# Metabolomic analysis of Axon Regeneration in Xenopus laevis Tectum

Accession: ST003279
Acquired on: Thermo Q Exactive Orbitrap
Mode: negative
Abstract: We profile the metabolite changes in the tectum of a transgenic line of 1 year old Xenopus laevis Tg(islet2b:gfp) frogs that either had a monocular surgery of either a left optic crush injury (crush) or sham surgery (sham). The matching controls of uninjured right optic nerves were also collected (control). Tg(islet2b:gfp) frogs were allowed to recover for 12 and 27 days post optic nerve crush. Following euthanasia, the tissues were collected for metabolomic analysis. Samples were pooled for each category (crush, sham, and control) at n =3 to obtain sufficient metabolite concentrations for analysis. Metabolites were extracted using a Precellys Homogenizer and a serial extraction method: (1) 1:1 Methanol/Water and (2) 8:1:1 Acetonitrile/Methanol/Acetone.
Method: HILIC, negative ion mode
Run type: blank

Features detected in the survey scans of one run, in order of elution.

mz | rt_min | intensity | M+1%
789.578 | 8.10 | 5.5e2 | -
993.044 | 8.10 | 4.7e2 | -
248.961 | 8.13 | 1.8e4 | -
134.864 | 8.13 | 1.8e4 | -
180.899 | 8.13 | 1.2e4 | -
170.944 | 8.13 | 1.2e4 | -
134.865 | 8.13 | 1.0e4 | -
174.955 | 8.13 | 9.6e3 | -
258.916 | 8.13 | 7.7e3 | -
316.948 | 8.13 | 6.2e3 | -
146.938 | 8.13 | 5.6e3 | -
126.880 | 8.13 | 4.8e3 | -
127.000 | 8.13 | 4.5e3 | -
113.988 | 8.13 | 4.5e3 | -
235.084 | 8.13 | 3.7e3 | -
169.873 | 8.13 | 3.2e3 | -
174.864 | 8.13 | 2.9e3 | -
158.990 | 8.13 | 2.3e3 | -
168.875 | 8.13 | 1.9e3 | -
197.807 | 8.13 | 1.7e3 | -
218.874 | 8.13 | 1.5e3 | -
255.822 | 8.13 | 1.5e3 | -
166.924 | 8.13 | 9.0e2 | -
400.910 | 8.13 | 7.2e2 | -
91.876 | 8.13 | 5.5e2 | -
105.018 | 8.15 | 7.4e3 | -
82.953 | 8.15 | 4.1e3 | -
789.601 | 8.15 | 8.9e2 | -
178.904 | 8.15 | 5.5e2 | -
87.727 | 8.21 | 7.8e2 | -
87.726 | 8.21 | 7.6e2 | -
316.948 | 8.24 | 8.3e3 | -
91.001 | 8.24 | 3.0e3 | -
256.050 | 8.24 | 2.4e3 | -
235.926 | 8.24 | 1.8e3 | -
286.081 | 8.24 | 1.6e3 | -
214.135 | 8.24 | 1.3e3 | -
130.956 | 8.24 | 1.2e3 | -
374.834 | 8.24 | 5.9e2 | -
248.961 | 8.26 | 1.9e4 | 6
